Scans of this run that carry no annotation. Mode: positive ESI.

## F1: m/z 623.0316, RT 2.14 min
m/z: 289.941 | ab: 9; m/z: 331.952 | ab: 13; m/z: 351.960 | ab: 10; m/z: 393.970 | ab: 23; m/z: 395.966 | ab: 6; m/z: 413.978 | ab: 15; m/z: 415.972 | ab: 12; m/z: 455.987 | ab: 21; m/z: 475.994 | ab: 23; m/z: 477.989 | ab: 33; m/z: 540.007 | ab: 100; m/z: 541.006 | ab: 11; m/z: 558.019 | ab: 32; m/z: 623.031 | ab: 90

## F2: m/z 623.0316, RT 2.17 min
m/z: 289.944 | ab: 9; m/z: 331.952 | ab: 11; m/z: 351.955 | ab: 7; m/z: 393.970 | ab: 20; m/z: 413.976 | ab: 13; m/z: 415.972 | ab: 15; m/z: 455.986 | ab: 21; m/z: 457.984 | ab: 6; m/z: 475.994 | ab: 23; m/z: 477.988 | ab: 42; m/z: 540.007 | ab: 100; m/z: 541.006 | ab: 12; m/z: 558.017 | ab: 33; m/z: 623.030 | ab: 78

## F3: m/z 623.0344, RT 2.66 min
m/z: 289.942 | ab: 8; m/z: 331.953 | ab: 12; m/z: 351.959 | ab: 9; m/z: 393.968 | ab: 25; m/z: 395.966 | ab: 6; m/z: 413.975 | ab: 13; m/z: 415.970 | ab: 15; m/z: 455.990 | ab: 22; m/z: 475.991 | ab: 20; m/z: 477.988 | ab: 37; m/z: 540.005 | ab: 100; m/z: 541.009 | ab: 11; m/z: 558.017 | ab: 34; m/z: 623.032 | ab: 94

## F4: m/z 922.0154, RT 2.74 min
m/z: 298.821 | ab: 2; m/z: 301.074 | ab: 10; m/z: 301.129 | ab: 2; m/z: 302.068 | ab: 5; m/z: 384.152 | ab: 2; m/z: 468.202 | ab: 2; m/z: 731.054 | ab: 3; m/z: 790.003 | ab: 3; m/z: 922.015 | ab: 100

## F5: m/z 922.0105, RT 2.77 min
m/z: 104.109 | ab: 4; m/z: 301.069 | ab: 3; m/z: 301.110 | ab: 3; m/z: 302.082 | ab: 4; m/z: 453.953 | ab: 3; m/z: 522.136 | ab: 3; m/z: 539.243 | ab: 3; m/z: 554.311 | ab: 3; m/z: 567.129 | ab: 3; m/z: 677.940 | ab: 3; m/z: 704.409 | ab: 3; m/z: 747.116 | ab: 3; m/z: 790.000 | ab: 3; m/z: 922.013 | ab: 100

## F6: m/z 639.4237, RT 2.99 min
m/z: 129.102 | ab: 63; m/z: 183.150 | ab: 45; m/z: 186.125 | ab: 100; m/z: 211.144 | ab: 79; m/z: 212.149 | ab: 11; m/z: 281.165 | ab: 17; m/z: 299.169 | ab: 19; m/z: 324.228 | ab: 19; m/z: 341.245 | ab: 26; m/z: 396.214 | ab: 12; m/z: 412.250 | ab: 16; m/z: 509.312 | ab: 18; m/z: 594.394 | ab: 18; m/z: 602.027 | ab: 13

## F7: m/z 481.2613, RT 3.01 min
m/z: 104.108 | ab: 10; m/z: 125.003 | ab: 5; m/z: 130.055 | ab: 2; m/z: 183.089 | ab: 2; m/z: 184.073 | ab: 51; m/z: 185.074 | ab: 4; m/z: 197.114 | ab: 2; m/z: 206.092 | ab: 2; m/z: 227.101 | ab: 2; m/z: 251.088 | ab: 2; m/z: 268.131 | ab: 3; m/z: 282.141 | ab: 2; m/z: 419.148 | ab: 2; m/z: 481.263 | ab: 100

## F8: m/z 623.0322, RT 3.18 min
m/z: 129.103 | ab: 8; m/z: 186.124 | ab: 9; m/z: 331.952 | ab: 12; m/z: 351.961 | ab: 11; m/z: 393.968 | ab: 26; m/z: 413.978 | ab: 14; m/z: 415.972 | ab: 17; m/z: 455.988 | ab: 20; m/z: 475.993 | ab: 25; m/z: 477.988 | ab: 40; m/z: 540.006 | ab: 100; m/z: 541.009 | ab: 15; m/z: 558.019 | ab: 37; m/z: 623.032 | ab: 95

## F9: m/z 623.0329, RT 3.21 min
m/z: 289.947 | ab: 7; m/z: 331.954 | ab: 13; m/z: 351.959 | ab: 8; m/z: 373.966 | ab: 6; m/z: 393.971 | ab: 26; m/z: 413.974 | ab: 14; m/z: 415.973 | ab: 17; m/z: 455.987 | ab: 20; m/z: 475.994 | ab: 25; m/z: 477.990 | ab: 39; m/z: 540.007 | ab: 100; m/z: 541.010 | ab: 12; m/z: 558.017 | ab: 33; m/z: 623.033 | ab: 92

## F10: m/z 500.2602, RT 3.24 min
m/z: 104.108 | ab: 14; m/z: 124.999 | ab: 6; m/z: 131.082 | ab: 5; m/z: 144.071 | ab: 5; m/z: 155.049 | ab: 6; m/z: 175.103 | ab: 5; m/z: 184.035 | ab: 12; m/z: 184.073 | ab: 100; m/z: 185.071 | ab: 8; m/z: 258.092 | ab: 6; m/z: 283.106 | ab: 5; m/z: 311.096 | ab: 5; m/z: 343.031 | ab: 6; m/z: 450.223 | ab: 16

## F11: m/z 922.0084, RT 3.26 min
m/z: 191.061 | ab: 4; m/z: 210.076 | ab: 4; m/z: 425.231 | ab: 4; m/z: 527.111 | ab: 5; m/z: 575.499 | ab: 4; m/z: 578.141 | ab: 4; m/z: 584.315 | ab: 4; m/z: 644.022 | ab: 6; m/z: 684.901 | ab: 4; m/z: 739.587 | ab: 4; m/z: 771.816 | ab: 4; m/z: 795.818 | ab: 4; m/z: 879.860 | ab: 4; m/z: 922.017 | ab: 100

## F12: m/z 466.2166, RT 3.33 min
m/z: 104.106 | ab: 22; m/z: 120.091 | ab: 4; m/z: 125.001 | ab: 10; m/z: 159.041 | ab: 4; m/z: 175.117 | ab: 4; m/z: 181.125 | ab: 4; m/z: 184.073 | ab: 100; m/z: 185.073 | ab: 7; m/z: 186.084 | ab: 4; m/z: 197.130 | ab: 5; m/z: 226.139 | ab: 4; m/z: 227.131 | ab: 6; m/z: 228.965 | ab: 4; m/z: 466.218 | ab: 10

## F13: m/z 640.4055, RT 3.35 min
m/z: 129.101 | ab: 52; m/z: 183.145 | ab: 37; m/z: 184.068 | ab: 9; m/z: 184.143 | ab: 8; m/z: 186.123 | ab: 100; m/z: 187.124 | ab: 13; m/z: 211.146 | ab: 44; m/z: 245.187 | ab: 6; m/z: 281.159 | ab: 12; m/z: 299.169 | ab: 15; m/z: 342.236 | ab: 32; m/z: 396.219 | ab: 11; m/z: 509.315 | ab: 7; m/z: 640.407 | ab: 23

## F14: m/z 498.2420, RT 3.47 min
m/z: 104.104 | ab: 28; m/z: 128.076 | ab: 9; m/z: 184.018 | ab: 8; m/z: 184.073 | ab: 100; m/z: 185.072 | ab: 11; m/z: 197.135 | ab: 11; m/z: 211.143 | ab: 8; m/z: 231.070 | ab: 8; m/z: 257.144 | ab: 8; m/z: 259.082 | ab: 8; m/z: 267.146 | ab: 8; m/z: 310.165 | ab: 8; m/z: 480.218 | ab: 8; m/z: 498.235 | ab: 14

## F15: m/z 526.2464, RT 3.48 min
m/z: 126.024 | ab: 16; m/z: 184.074 | ab: 33; m/z: 227.143 | ab: 13; m/z: 255.142 | ab: 12; m/z: 277.155 | ab: 17; m/z: 293.157 | ab: 17; m/z: 319.204 | ab: 35; m/z: 347.200 | ab: 100; m/z: 348.199 | ab: 24; m/z: 365.209 | ab: 42; m/z: 383.221 | ab: 15; m/z: 490.223 | ab: 50; m/z: 508.229 | ab: 39; m/z: 509.243 | ab: 15

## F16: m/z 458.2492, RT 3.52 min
m/z: 104.105 | ab: 26; m/z: 155.119 | ab: 8; m/z: 167.112 | ab: 8; m/z: 183.080 | ab: 9; m/z: 183.102 | ab: 7; m/z: 184.072 | ab: 100; m/z: 185.073 | ab: 7; m/z: 199.113 | ab: 7; m/z: 217.140 | ab: 10; m/z: 252.146 | ab: 8; m/z: 266.177 | ab: 8; m/z: 284.181 | ab: 8; m/z: 438.212 | ab: 7; m/z: 456.236 | ab: 11

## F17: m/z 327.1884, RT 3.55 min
m/z: 152.063 | ab: 24; m/z: 153.070 | ab: 39; m/z: 184.073 | ab: 21; m/z: 215.026 | ab: 18; m/z: 223.147 | ab: 23; m/z: 233.037 | ab: 29; m/z: 233.130 | ab: 78; m/z: 251.049 | ab: 28; m/z: 251.141 | ab: 78; m/z: 265.151 | ab: 100; m/z: 266.164 | ab: 21; m/z: 283.159 | ab: 31; m/z: 295.159 | ab: 27; m/z: 327.188 | ab: 67

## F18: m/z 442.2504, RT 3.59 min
m/z: 104.111 | ab: 8; m/z: 120.079 | ab: 16; m/z: 121.076 | ab: 7; m/z: 125.011 | ab: 7; m/z: 152.047 | ab: 10; m/z: 152.070 | ab: 8; m/z: 182.084 | ab: 7; m/z: 184.074 | ab: 100; m/z: 185.074 | ab: 17; m/z: 213.154 | ab: 7; m/z: 234.104 | ab: 8; m/z: 440.175 | ab: 9; m/z: 440.208 | ab: 7; m/z: 440.249 | ab: 9

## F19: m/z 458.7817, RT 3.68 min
m/z: 113.023 | ab: 7; m/z: 120.087 | ab: 7; m/z: 129.102 | ab: 6; m/z: 177.092 | ab: 9; m/z: 181.111 | ab: 7; m/z: 184.069 | ab: 11; m/z: 199.133 | ab: 6; m/z: 201.161 | ab: 6; m/z: 285.074 | ab: 100; m/z: 285.116 | ab: 6; m/z: 286.082 | ab: 11; m/z: 336.108 | ab: 6; m/z: 456.264 | ab: 11; m/z: 457.231 | ab: 8

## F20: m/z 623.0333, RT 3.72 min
m/z: 289.944 | ab: 11; m/z: 331.955 | ab: 17; m/z: 351.960 | ab: 10; m/z: 393.972 | ab: 26; m/z: 413.976 | ab: 17; m/z: 415.973 | ab: 12; m/z: 455.987 | ab: 21; m/z: 457.983 | ab: 6; m/z: 475.995 | ab: 26; m/z: 477.989 | ab: 42; m/z: 540.006 | ab: 100; m/z: 541.001 | ab: 10; m/z: 558.018 | ab: 31; m/z: 623.034 | ab: 97

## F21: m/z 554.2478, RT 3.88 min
m/z: 148.004 | ab: 81; m/z: 184.071 | ab: 24; m/z: 309.081 | ab: 62; m/z: 382.247 | ab: 18; m/z: 393.216 | ab: 20; m/z: 411.248 | ab: 31; m/z: 429.255 | ab: 31; m/z: 500.237 | ab: 17; m/z: 518.243 | ab: 31; m/z: 519.272 | ab: 19; m/z: 536.257 | ab: 31; m/z: 537.259 | ab: 15; m/z: 552.217 | ab: 16; m/z: 554.249 | ab: 100

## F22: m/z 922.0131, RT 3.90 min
m/z: 104.112 | ab: 5; m/z: 185.073 | ab: 5; m/z: 230.162 | ab: 5; m/z: 357.174 | ab: 5; m/z: 394.140 | ab: 6; m/z: 419.185 | ab: 7; m/z: 495.278 | ab: 5; m/z: 525.276 | ab: 5; m/z: 554.237 | ab: 8; m/z: 556.258 | ab: 5; m/z: 560.253 | ab: 8; m/z: 561.267 | ab: 6; m/z: 612.323 | ab: 5; m/z: 922.013 | ab: 100

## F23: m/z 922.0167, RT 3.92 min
m/z: 111.089 | ab: 5; m/z: 186.090 | ab: 7; m/z: 205.122 | ab: 5; m/z: 226.119 | ab: 5; m/z: 240.164 | ab: 5; m/z: 254.116 | ab: 5; m/z: 311.163 | ab: 5; m/z: 320.240 | ab: 5; m/z: 398.201 | ab: 5; m/z: 483.240 | ab: 5; m/z: 537.231 | ab: 5; m/z: 552.234 | ab: 10; m/z: 554.245 | ab: 7; m/z: 922.005 | ab: 100

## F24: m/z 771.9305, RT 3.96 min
m/z: 319.241 | ab: 3; m/z: 337.251 | ab: 15; m/z: 338.254 | ab: 3; m/z: 462.266 | ab: 100; m/z: 463.269 | ab: 26; m/z: 464.268 | ab: 7; m/z: 480.276 | ab: 43; m/z: 481.280 | ab: 12; m/z: 482.277 | ab: 3; m/z: 498.287 | ab: 28; m/z: 499.290 | ab: 7; m/z: 500.290 | ab: 2; m/z: 516.298 | ab: 10; m/z: 517.301 | ab: 3

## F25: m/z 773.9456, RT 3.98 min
m/z: 319.242 | ab: 3; m/z: 337.251 | ab: 15; m/z: 338.253 | ab: 4; m/z: 462.266 | ab: 100; m/z: 463.269 | ab: 30; m/z: 464.268 | ab: 9; m/z: 480.276 | ab: 43; m/z: 481.279 | ab: 13; m/z: 482.278 | ab: 4; m/z: 498.287 | ab: 29; m/z: 499.291 | ab: 9; m/z: 500.291 | ab: 3; m/z: 516.296 | ab: 11; m/z: 517.302 | ab: 3

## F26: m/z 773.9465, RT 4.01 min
m/z: 319.242 | ab: 3; m/z: 337.251 | ab: 15; m/z: 338.253 | ab: 4; m/z: 462.265 | ab: 100; m/z: 463.269 | ab: 30; m/z: 464.267 | ab: 9; m/z: 480.276 | ab: 45; m/z: 481.279 | ab: 13; m/z: 482.276 | ab: 4; m/z: 498.286 | ab: 30; m/z: 499.290 | ab: 9; m/z: 500.287 | ab: 3; m/z: 516.298 | ab: 12; m/z: 517.300 | ab: 3

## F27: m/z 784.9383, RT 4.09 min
m/z: 337.253 | ab: 16; m/z: 413.268 | ab: 7; m/z: 462.266 | ab: 92; m/z: 463.271 | ab: 29; m/z: 464.264 | ab: 10; m/z: 480.276 | ab: 33; m/z: 481.281 | ab: 9; m/z: 498.288 | ab: 22; m/z: 502.255 | ab: 8; m/z: 516.294 | ab: 9; m/z: 520.268 | ab: 26; m/z: 538.279 | ab: 100; m/z: 539.283 | ab: 31; m/z: 540.279 | ab: 8

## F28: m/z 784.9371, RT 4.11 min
m/z: 337.251 | ab: 13; m/z: 413.261 | ab: 8; m/z: 462.266 | ab: 89; m/z: 463.269 | ab: 27; m/z: 464.272 | ab: 9; m/z: 480.277 | ab: 35; m/z: 481.278 | ab: 11; m/z: 498.287 | ab: 25; m/z: 502.256 | ab: 8; m/z: 516.303 | ab: 8; m/z: 520.272 | ab: 23; m/z: 538.280 | ab: 100; m/z: 539.286 | ab: 31; m/z: 540.286 | ab: 10

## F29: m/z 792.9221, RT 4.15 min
m/z: 337.253 | ab: 23; m/z: 338.253 | ab: 7; m/z: 462.265 | ab: 100; m/z: 463.267 | ab: 31; m/z: 464.270 | ab: 9; m/z: 480.277 | ab: 39; m/z: 481.277 | ab: 14; m/z: 498.287 | ab: 23; m/z: 499.286 | ab: 6; m/z: 500.211 | ab: 7; m/z: 516.297 | ab: 10; m/z: 520.275 | ab: 7; m/z: 538.280 | ab: 37; m/z: 539.279 | ab: 13

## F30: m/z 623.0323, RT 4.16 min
m/z: 289.944 | ab: 7; m/z: 331.953 | ab: 13; m/z: 351.960 | ab: 9; m/z: 393.969 | ab: 24; m/z: 413.977 | ab: 16; m/z: 415.971 | ab: 15; m/z: 455.989 | ab: 23; m/z: 457.986 | ab: 7; m/z: 475.994 | ab: 24; m/z: 477.990 | ab: 41; m/z: 540.007 | ab: 100; m/z: 541.007 | ab: 13; m/z: 558.018 | ab: 35; m/z: 623.032 | ab: 85

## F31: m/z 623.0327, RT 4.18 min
m/z: 289.943 | ab: 8; m/z: 331.955 | ab: 13; m/z: 351.958 | ab: 8; m/z: 393.969 | ab: 21; m/z: 413.976 | ab: 15; m/z: 415.972 | ab: 13; m/z: 455.986 | ab: 20; m/z: 457.983 | ab: 6; m/z: 475.992 | ab: 22; m/z: 477.990 | ab: 40; m/z: 540.006 | ab: 100; m/z: 541.008 | ab: 12; m/z: 558.017 | ab: 36; m/z: 623.033 | ab: 94

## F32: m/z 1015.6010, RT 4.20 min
m/z: 337.254 | ab: 12; m/z: 338.254 | ab: 5; m/z: 462.267 | ab: 100; m/z: 463.272 | ab: 31; m/z: 464.276 | ab: 55; m/z: 465.285 | ab: 17; m/z: 466.286 | ab: 7; m/z: 480.279 | ab: 43; m/z: 481.282 | ab: 10; m/z: 482.289 | ab: 10; m/z: 483.298 | ab: 4; m/z: 498.288 | ab: 20; m/z: 499.293 | ab: 7; m/z: 516.298 | ab: 8

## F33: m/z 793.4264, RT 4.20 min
m/z: 337.254 | ab: 19; m/z: 338.257 | ab: 10; m/z: 462.267 | ab: 100; m/z: 463.270 | ab: 32; m/z: 464.275 | ab: 11; m/z: 480.278 | ab: 41; m/z: 481.275 | ab: 14; m/z: 498.284 | ab: 19; m/z: 499.287 | ab: 12; m/z: 500.215 | ab: 9; m/z: 516.297 | ab: 13; m/z: 520.278 | ab: 9; m/z: 538.282 | ab: 42; m/z: 539.291 | ab: 15

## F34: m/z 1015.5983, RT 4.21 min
m/z: 337.253 | ab: 15; m/z: 338.252 | ab: 4; m/z: 462.267 | ab: 100; m/z: 463.267 | ab: 32; m/z: 464.279 | ab: 62; m/z: 465.282 | ab: 16; m/z: 466.280 | ab: 4; m/z: 480.276 | ab: 36; m/z: 481.281 | ab: 10; m/z: 482.290 | ab: 12; m/z: 483.289 | ab: 2; m/z: 498.288 | ab: 23; m/z: 499.291 | ab: 8; m/z: 516.300 | ab: 8

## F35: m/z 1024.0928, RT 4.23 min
m/z: 462.266 | ab: 100; m/z: 463.270 | ab: 22; m/z: 464.272 | ab: 29; m/z: 465.283 | ab: 11; m/z: 480.279 | ab: 100; m/z: 481.280 | ab: 23; m/z: 482.286 | ab: 22; m/z: 498.289 | ab: 97; m/z: 499.291 | ab: 33; m/z: 500.278 | ab: 9; m/z: 516.294 | ab: 73; m/z: 517.299 | ab: 25; m/z: 518.298 | ab: 7; m/z: 1015.603 | ab: 9

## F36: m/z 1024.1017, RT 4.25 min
m/z: 462.267 | ab: 99; m/z: 463.270 | ab: 26; m/z: 464.279 | ab: 45; m/z: 465.270 | ab: 11; m/z: 480.276 | ab: 100; m/z: 481.280 | ab: 25; m/z: 482.282 | ab: 25; m/z: 483.289 | ab: 8; m/z: 498.290 | ab: 98; m/z: 499.288 | ab: 32; m/z: 500.285 | ab: 12; m/z: 516.298 | ab: 71; m/z: 517.303 | ab: 16; m/z: 1015.601 | ab: 8

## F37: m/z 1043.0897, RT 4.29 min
m/z: 462.267 | ab: 89; m/z: 463.267 | ab: 20; m/z: 480.276 | ab: 80; m/z: 481.282 | ab: 23; m/z: 498.288 | ab: 100; m/z: 499.289 | ab: 33; m/z: 516.301 | ab: 71; m/z: 517.299 | ab: 18; m/z: 538.283 | ab: 81; m/z: 539.286 | ab: 29; m/z: 540.280 | ab: 13; m/z: 1031.592 | ab: 77; m/z: 1032.598 | ab: 36; m/z: 1033.603 | ab: 19

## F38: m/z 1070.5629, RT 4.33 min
m/z: 462.265 | ab: 21; m/z: 463.268 | ab: 9; m/z: 480.276 | ab: 17; m/z: 498.295 | ab: 9; m/z: 500.203 | ab: 14; m/z: 520.274 | ab: 11; m/z: 538.280 | ab: 100; m/z: 539.283 | ab: 27; m/z: 540.282 | ab: 11; m/z: 554.245 | ab: 10; m/z: 555.255 | ab: 9; m/z: 560.221 | ab: 9; m/z: 560.272 | ab: 11; m/z: 1051.539 | ab: 10

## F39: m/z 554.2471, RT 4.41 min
m/z: 148.004 | ab: 15; m/z: 184.073 | ab: 34; m/z: 185.078 | ab: 3; m/z: 395.257 | ab: 5; m/z: 413.278 | ab: 5; m/z: 484.248 | ab: 8; m/z: 502.247 | ab: 11; m/z: 518.239 | ab: 5; m/z: 520.268 | ab: 5; m/z: 536.234 | ab: 17; m/z: 537.239 | ab: 5; m/z: 538.265 | ab: 7; m/z: 552.290 | ab: 4; m/z: 554.246 | ab: 100

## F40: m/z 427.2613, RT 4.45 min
m/z: 125.110 | ab: 8; m/z: 137.101 | ab: 6; m/z: 138.059 | ab: 6; m/z: 148.123 | ab: 7; m/z: 170.153 | ab: 14; m/z: 173.130 | ab: 6; m/z: 184.079 | ab: 9; m/z: 242.166 | ab: 7; m/z: 285.080 | ab: 11; m/z: 297.074 | ab: 63; m/z: 298.076 | ab: 9; m/z: 409.227 | ab: 6; m/z: 425.323 | ab: 6; m/z: 427.263 | ab: 100

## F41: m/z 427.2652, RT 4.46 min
m/z: 131.083 | ab: 5; m/z: 133.104 | ab: 4; m/z: 145.100 | ab: 5; m/z: 184.073 | ab: 6; m/z: 187.143 | ab: 4; m/z: 209.116 | ab: 3; m/z: 281.177 | ab: 5; m/z: 283.078 | ab: 3; m/z: 297.071 | ab: 15; m/z: 356.209 | ab: 3; m/z: 409.207 | ab: 3; m/z: 425.295 | ab: 5; m/z: 425.340 | ab: 5; m/z: 427.264 | ab: 100

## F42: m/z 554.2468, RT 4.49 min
m/z: 104.106 | ab: 11; m/z: 124.999 | ab: 3; m/z: 148.004 | ab: 8; m/z: 184.073 | ab: 100; m/z: 185.078 | ab: 8; m/z: 395.263 | ab: 6; m/z: 413.266 | ab: 4; m/z: 484.252 | ab: 8; m/z: 502.251 | ab: 3; m/z: 520.271 | ab: 4; m/z: 534.331 | ab: 3; m/z: 536.224 | ab: 5; m/z: 552.326 | ab: 6; m/z: 554.242 | ab: 44

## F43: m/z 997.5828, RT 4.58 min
m/z: 208.062 | ab: 1; m/z: 337.251 | ab: 3; m/z: 339.268 | ab: 2; m/z: 462.266 | ab: 22; m/z: 463.270 | ab: 7; m/z: 464.281 | ab: 100; m/z: 465.285 | ab: 26; m/z: 466.283 | ab: 6; m/z: 480.277 | ab: 12; m/z: 481.280 | ab: 4; m/z: 482.291 | ab: 16; m/z: 483.295 | ab: 4; m/z: 498.288 | ab: 4; m/z: 500.300 | ab: 4

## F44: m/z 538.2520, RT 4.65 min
m/z: 104.106 | ab: 4; m/z: 147.975 | ab: 3; m/z: 148.007 | ab: 5; m/z: 184.074 | ab: 21; m/z: 484.256 | ab: 3; m/z: 502.184 | ab: 7; m/z: 502.227 | ab: 13; m/z: 503.248 | ab: 3; m/z: 520.144 | ab: 6; m/z: 520.245 | ab: 27; m/z: 521.251 | ab: 7; m/z: 522.234 | ab: 4; m/z: 536.272 | ab: 2; m/z: 538.248 | ab: 100

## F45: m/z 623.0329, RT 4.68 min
m/z: 289.943 | ab: 8; m/z: 331.953 | ab: 13; m/z: 351.961 | ab: 9; m/z: 393.971 | ab: 23; m/z: 413.977 | ab: 17; m/z: 415.972 | ab: 14; m/z: 455.987 | ab: 19; m/z: 457.983 | ab: 7; m/z: 475.993 | ab: 25; m/z: 477.988 | ab: 39; m/z: 540.006 | ab: 100; m/z: 541.008 | ab: 12; m/z: 558.016 | ab: 34; m/z: 623.031 | ab: 100

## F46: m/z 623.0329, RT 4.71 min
m/z: 289.943 | ab: 7; m/z: 331.952 | ab: 12; m/z: 351.961 | ab: 9; m/z: 393.970 | ab: 19; m/z: 413.976 | ab: 16; m/z: 415.970 | ab: 14; m/z: 455.987 | ab: 20; m/z: 457.979 | ab: 6; m/z: 475.993 | ab: 23; m/z: 477.989 | ab: 39; m/z: 540.006 | ab: 99; m/z: 541.008 | ab: 12; m/z: 558.019 | ab: 37; m/z: 623.033 | ab: 100

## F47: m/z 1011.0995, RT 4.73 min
m/z: 462.268 | ab: 11; m/z: 464.281 | ab: 95; m/z: 465.285 | ab: 26; m/z: 466.283 | ab: 10; m/z: 480.280 | ab: 9; m/z: 482.292 | ab: 56; m/z: 483.295 | ab: 14; m/z: 500.303 | ab: 100; m/z: 501.307 | ab: 31; m/z: 502.306 | ab: 11; m/z: 522.285 | ab: 88; m/z: 523.289 | ab: 28; m/z: 999.615 | ab: 16; m/z: 1000.604 | ab: 13

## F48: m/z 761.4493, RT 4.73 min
m/z: 339.266 | ab: 5; m/z: 397.271 | ab: 11; m/z: 464.281 | ab: 100; m/z: 465.285 | ab: 31; m/z: 466.284 | ab: 8; m/z: 482.293 | ab: 20; m/z: 486.261 | ab: 10; m/z: 500.307 | ab: 15; m/z: 501.309 | ab: 4; m/z: 504.277 | ab: 26; m/z: 505.280 | ab: 9; m/z: 522.286 | ab: 86; m/z: 523.287 | ab: 23; m/z: 524.280 | ab: 8

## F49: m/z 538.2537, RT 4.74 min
m/z: 104.107 | ab: 5; m/z: 148.003 | ab: 5; m/z: 184.071 | ab: 23; m/z: 185.072 | ab: 3; m/z: 309.075 | ab: 2; m/z: 413.278 | ab: 4; m/z: 486.263 | ab: 4; m/z: 502.225 | ab: 15; m/z: 503.231 | ab: 5; m/z: 504.233 | ab: 2; m/z: 520.235 | ab: 26; m/z: 521.233 | ab: 5; m/z: 522.224 | ab: 3; m/z: 538.250 | ab: 100

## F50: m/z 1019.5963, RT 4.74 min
m/z: 462.261 | ab: 8; m/z: 464.281 | ab: 41; m/z: 465.283 | ab: 13; m/z: 466.284 | ab: 6; m/z: 480.276 | ab: 7; m/z: 482.292 | ab: 25; m/z: 483.297 | ab: 9; m/z: 498.293 | ab: 7; m/z: 500.303 | ab: 45; m/z: 501.308 | ab: 13; m/z: 504.275 | ab: 8; m/z: 522.286 | ab: 100; m/z: 523.287 | ab: 28; m/z: 999.604 | ab: 7

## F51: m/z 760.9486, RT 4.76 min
m/z: 339.267 | ab: 5; m/z: 397.270 | ab: 9; m/z: 464.282 | ab: 100; m/z: 465.283 | ab: 36; m/z: 466.286 | ab: 11; m/z: 482.290 | ab: 19; m/z: 483.288 | ab: 7; m/z: 486.260 | ab: 7; m/z: 500.300 | ab: 15; m/z: 504.276 | ab: 28; m/z: 505.277 | ab: 6; m/z: 522.284 | ab: 89; m/z: 523.288 | ab: 27; m/z: 524.282 | ab: 7

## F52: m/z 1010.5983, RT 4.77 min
m/z: 462.266 | ab: 10; m/z: 464.283 | ab: 100; m/z: 465.285 | ab: 32; m/z: 466.286 | ab: 12; m/z: 482.293 | ab: 42; m/z: 483.297 | ab: 14; m/z: 498.291 | ab: 9; m/z: 500.302 | ab: 92; m/z: 501.303 | ab: 23; m/z: 502.305 | ab: 14; m/z: 522.285 | ab: 89; m/z: 523.285 | ab: 31; m/z: 999.606 | ab: 18; m/z: 1000.608 | ab: 12

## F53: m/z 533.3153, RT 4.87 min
m/z: 104.108 | ab: 10; m/z: 126.023 | ab: 4; m/z: 184.073 | ab: 100; m/z: 199.149 | ab: 5; m/z: 213.163 | ab: 7; m/z: 227.181 | ab: 5; m/z: 319.240 | ab: 5; m/z: 337.252 | ab: 8; m/z: 363.298 | ab: 5; m/z: 381.311 | ab: 14; m/z: 399.323 | ab: 17; m/z: 462.267 | ab: 20; m/z: 463.266 | ab: 5; m/z: 518.319 | ab: 6

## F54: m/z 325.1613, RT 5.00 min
m/z: 109.092 | ab: 8; m/z: 121.080 | ab: 6; m/z: 123.074 | ab: 7; m/z: 123.118 | ab: 12; m/z: 153.070 | ab: 22; m/z: 185.134 | ab: 7; m/z: 215.024 | ab: 8; m/z: 229.099 | ab: 6; m/z: 233.035 | ab: 15; m/z: 251.023 | ab: 6; m/z: 251.046 | ab: 20; m/z: 310.275 | ab: 9; m/z: 323.190 | ab: 10; m/z: 325.162 | ab: 100

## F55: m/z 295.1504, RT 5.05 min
m/z: 107.063 | ab: 7; m/z: 109.065 | ab: 6; m/z: 121.101 | ab: 5; m/z: 123.080 | ab: 5; m/z: 159.086 | ab: 7; m/z: 184.082 | ab: 6; m/z: 216.018 | ab: 4; m/z: 218.986 | ab: 5; m/z: 229.066 | ab: 5; m/z: 272.994 | ab: 5; m/z: 278.195 | ab: 5; m/z: 280.195 | ab: 5; m/z: 293.175 | ab: 9; m/z: 295.148 | ab: 100

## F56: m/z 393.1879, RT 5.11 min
m/z: 95.048 | ab: 4; m/z: 115.088 | ab: 9; m/z: 132.091 | ab: 4; m/z: 161.095 | ab: 8; m/z: 166.085 | ab: 6; m/z: 184.056 | ab: 5; m/z: 196.060 | ab: 5; m/z: 241.096 | ab: 5; m/z: 253.111 | ab: 4; m/z: 264.180 | ab: 4; m/z: 271.173 | ab: 4; m/z: 279.150 | ab: 10; m/z: 391.213 | ab: 6; m/z: 393.184 | ab: 100

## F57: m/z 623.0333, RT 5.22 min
m/z: 289.947 | ab: 8; m/z: 331.951 | ab: 12; m/z: 351.963 | ab: 9; m/z: 393.969 | ab: 20; m/z: 413.975 | ab: 14; m/z: 415.961 | ab: 10; m/z: 455.984 | ab: 23; m/z: 475.993 | ab: 22; m/z: 477.990 | ab: 41; m/z: 540.005 | ab: 100; m/z: 541.012 | ab: 11; m/z: 558.015 | ab: 36; m/z: 559.025 | ab: 7; m/z: 623.031 | ab: 96

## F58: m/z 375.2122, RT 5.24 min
m/z: 109.100 | ab: 9; m/z: 123.086 | ab: 7; m/z: 163.117 | ab: 8; m/z: 173.053 | ab: 7; m/z: 184.070 | ab: 8; m/z: 201.161 | ab: 7; m/z: 209.112 | ab: 14; m/z: 217.126 | ab: 7; m/z: 261.187 | ab: 8; m/z: 316.156 | ab: 8; m/z: 320.239 | ab: 7; m/z: 320.261 | ab: 8; m/z: 359.013 | ab: 11; m/z: 375.210 | ab: 100

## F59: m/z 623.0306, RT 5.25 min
m/z: 331.955 | ab: 13; m/z: 351.960 | ab: 9; m/z: 393.972 | ab: 21; m/z: 413.980 | ab: 14; m/z: 415.971 | ab: 13; m/z: 455.989 | ab: 15; m/z: 457.983 | ab: 7; m/z: 475.992 | ab: 22; m/z: 477.989 | ab: 35; m/z: 540.005 | ab: 100; m/z: 541.011 | ab: 10; m/z: 558.019 | ab: 32; m/z: 559.018 | ab: 6; m/z: 623.032 | ab: 91

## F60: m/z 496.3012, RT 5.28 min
m/z: 126.023 | ab: 4; m/z: 147.118 | ab: 7; m/z: 184.072 | ab: 9; m/z: 209.130 | ab: 5; m/z: 211.146 | ab: 4; m/z: 264.219 | ab: 4; m/z: 264.267 | ab: 39; m/z: 265.272 | ab: 8; m/z: 282.278 | ab: 7; m/z: 324.287 | ab: 100; m/z: 325.292 | ab: 30; m/z: 326.296 | ab: 4; m/z: 337.249 | ab: 5; m/z: 453.334 | ab: 9

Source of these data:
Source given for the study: animalia
Mass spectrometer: maXis
Preparation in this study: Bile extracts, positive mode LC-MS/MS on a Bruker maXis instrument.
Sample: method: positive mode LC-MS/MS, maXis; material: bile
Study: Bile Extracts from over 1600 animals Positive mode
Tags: Bile Acids, Animals, Bile Salts
